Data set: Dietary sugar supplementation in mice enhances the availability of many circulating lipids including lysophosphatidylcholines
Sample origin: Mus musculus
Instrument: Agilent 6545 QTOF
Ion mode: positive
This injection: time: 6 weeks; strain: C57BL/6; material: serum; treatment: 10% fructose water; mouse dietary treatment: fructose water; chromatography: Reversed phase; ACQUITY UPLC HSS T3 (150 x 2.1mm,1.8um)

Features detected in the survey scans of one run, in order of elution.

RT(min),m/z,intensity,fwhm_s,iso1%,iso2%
24.80,722.5,3.7e2,6,-,-
24.80,255.2,3.3e2,4,-,-
24.82,283.3,1.5e3,7,-,-
24.83,1298.2,1.8e3,6,101,-
24.83,878.9,7.5e2,5,61,-
24.84,904.9,4.5e2,6,75,-
24.85,239.2,4.0e2,11,-,-
24.86,429.4,1.9e3,10,36,-
24.86,1272.2,9.4e2,4,106,-
24.87,1019.0,5.2e2,12,-,-
24.87,792.6,4.7e2,33,-,-
24.87,283.3,1.5e3,12,-,-
24.87,922.9,3.7e2,6,-,-
24.87,1000.9,3.6e2,4,-,-
24.88,948.9,1.0e3,6,71,-
24.88,968.9,4.7e2,11,77,-
24.88,860.8,3.3e2,3,-,-
24.90,478.4,5.2e2,45,-,-
24.92,1017.0,5.3e2,2,-,-
24.92,901.9,5.0e2,5,-,-
24.92,529.4,4.2e2,10,-,-
24.92,678.5,3.6e2,6,-,-
24.92,923.8,1.1e3,6,57,27
24.92,619.6,1.1e3,5,48,-
24.92,280.3,9.5e2,67,-,-
24.93,970.9,9.2e2,6,70,-
24.93,875.8,5.8e2,4,63,-
24.93,591.6,4.9e2,5,-,-
24.93,765.6,4.6e2,144,-,-
24.94,897.8,1.0e3,6,65,-
24.94,593.6,9.0e2,5,50,-
24.94,1029.0,7.5e2,6,65,-
24.94,1059.0,7.4e2,6,-,-
24.94,921.9,6.0e2,4,-,-
24.94,972.9,3.7e2,4,-,-
24.95,1015.0,2.2e3,6,68,-
24.95,1073.0,4.4e2,6,-,-
24.95,950.9,3.5e2,5,-,-
24.96,936.9,9.6e2,4,56,-
24.96,866.9,7.9e2,5,70,-
24.96,1041.0,5.5e2,6,79,-
24.96,1085.0,3.9e2,5,-,-
24.96,671.7,3.2e2,5,-,-
24.96,257.3,3.6e2,9,-,-
24.97,1033.0,6.5e2,6,103,-
24.97,1060.0,6.4e2,5,-,-
24.97,1021.9,3.9e2,4,-,-
24.98,700.4,3.4e2,20,-,-
24.99,515.4,1.2e3,14,-,-
25.00,529.4,4.7e2,2,-,-
25.00,656.6,4.1e2,8,-,-
25.01,398.4,5.0e2,5,-,-
25.01,932.9,4.0e2,4,-,-
25.03,906.9,7.2e2,5,56,-
25.04,397.4,1.4e3,6,-,-
25.06,473.4,3.8e2,11,-,-
25.07,862.9,7.3e2,6,77,-
25.08,515.4,1.1e3,5,-,-
25.09,696.7,8.4e2,8,48,-
25.11,951.9,5.2e2,4,-,-
25.12,1031.0,1.3e3,6,69,-
25.12,1043.0,7.3e2,6,67,-
25.12,371.3,3.4e2,3,-,-
25.13,972.9,1.1e3,6,96,-
25.13,619.6,3.6e2,5,-,-
25.14,1005.0,1.1e3,5,68,-
25.15,1195.1,8.0e2,4,85,-
25.15,925.9,4.4e2,4,75,-
25.15,482.4,3.9e2,13,-,-
25.16,670.6,9.1e2,5,53,-
25.16,283.3,1.3e3,25,-,-
25.16,515.4,9.3e2,3,-,-
25.17,792.6,4.2e2,79,-,-
25.18,666.6,3.4e2,3,-,-
25.21,488.4,4.1e2,15,-,-
25.21,836.6,4.1e2,5,-,-
25.21,908.6,3.7e2,11,-,-
25.23,515.4,1.2e3,2,-,-
25.25,530.4,3.3e2,8,-,-
25.25,515.4,1.2e3,2,-,-
25.29,515.4,1.1e3,2,-,-
25.30,502.4,6.2e2,32,-,-
25.31,974.9,1.0e3,5,87,-
25.32,1045.0,8.7e2,6,68,-
25.32,1059.0,3.2e2,4,-,-
25.33,722.5,3.3e2,5,-,-
25.34,1019.0,7.1e2,5,59,-
25.34,788.5,3.4e2,5,-,-
25.35,515.4,1.4e3,5,-,-
25.35,948.9,8.1e2,5,64,-
25.35,239.2,6.4e2,14,-,-
25.37,1263.2,8.7e2,5,96,-
25.38,529.4,7.9e2,53,-,-
25.38,936.6,3.7e2,33,-,-
25.40,744.5,3.5e2,7,-,-
25.41,526.4,3.7e2,6,-,-
25.45,691.6,3.5e2,5,-,-
25.48,370.4,4.1e2,10,-,-
25.48,980.6,3.9e2,8,-,-
25.48,952.6,3.7e2,4,-,-
25.52,283.3,1.2e3,6,-,-
25.52,836.6,4.1e2,3,-,-
25.52,832.5,3.7e2,6,-,-
25.54,482.4,3.6e2,23,-,-
25.55,515.4,1.3e3,13,-,-
25.59,1331.2,3.5e2,2,93,-
25.60,473.4,4.2e2,25,-,-
25.64,864.5,3.3e2,18,-,-
25.68,239.2,5.3e2,5,-,-
25.69,691.6,3.5e2,7,-,-
25.70,283.3,1.3e3,11,-,-
25.73,515.4,1.1e3,5,-,-
25.74,239.2,4.4e2,20,-,-
25.74,370.4,3.4e2,9,-,-
25.80,672.4,3.5e2,28,-,-
25.82,488.4,4.0e2,48,-,-
25.84,836.6,3.7e2,15,-,-
25.85,478.4,4.5e2,79,-,-
25.92,936.6,3.5e2,11,-,-
25.93,283.3,1.2e3,28,-,-
25.94,766.5,3.2e2,4,-,-
26.03,515.4,1.3e3,21,-,-
26.09,482.4,4.4e2,31,-,-
26.09,805.5,3.6e2,3,-,-
26.12,239.2,5.6e2,44,-,-
26.16,936.6,3.4e2,11,-,-
26.19,515.4,1.2e3,5,-,-
26.23,836.6,3.4e2,5,-,-
26.25,283.3,9.7e2,2,-,-
26.30,515.4,1.2e3,5,-,-
26.32,283.3,8.4e2,4,-,-
26.37,820.5,3.4e2,11,-,-
26.37,722.5,3.4e2,2,-,-
26.37,526.4,3.2e2,24,-,-
26.39,836.6,3.4e2,13,-,-
26.41,936.6,3.8e2,19,-,-
26.44,722.5,3.6e2,3,-,-
26.45,283.3,1.3e3,8,-,-
26.46,530.4,3.3e2,4,-,-
26.47,700.4,4.1e2,6,-,-
26.52,864.5,3.5e2,4,-,-
26.54,283.3,8.7e2,3,-,-
26.62,283.3,8.4e2,3,-,-
26.65,515.4,1.3e3,4,-,-
26.66,283.3,1.2e3,4,-,-
26.66,766.5,3.7e2,5,-,-
26.71,482.4,3.3e2,8,-,-
26.72,515.4,1.4e3,8,-,-
26.74,836.6,3.2e2,11,-,-
26.76,488.4,3.6e2,11,-,-
26.77,283.3,1.2e3,6,-,-
26.81,526.4,3.6e2,8,-,-
26.84,482.4,4.3e2,7,-,-
26.86,283.3,8.4e2,4,-,-
26.86,488.4,3.6e2,9,-,-
26.91,283.3,1.0e3,4,-,-
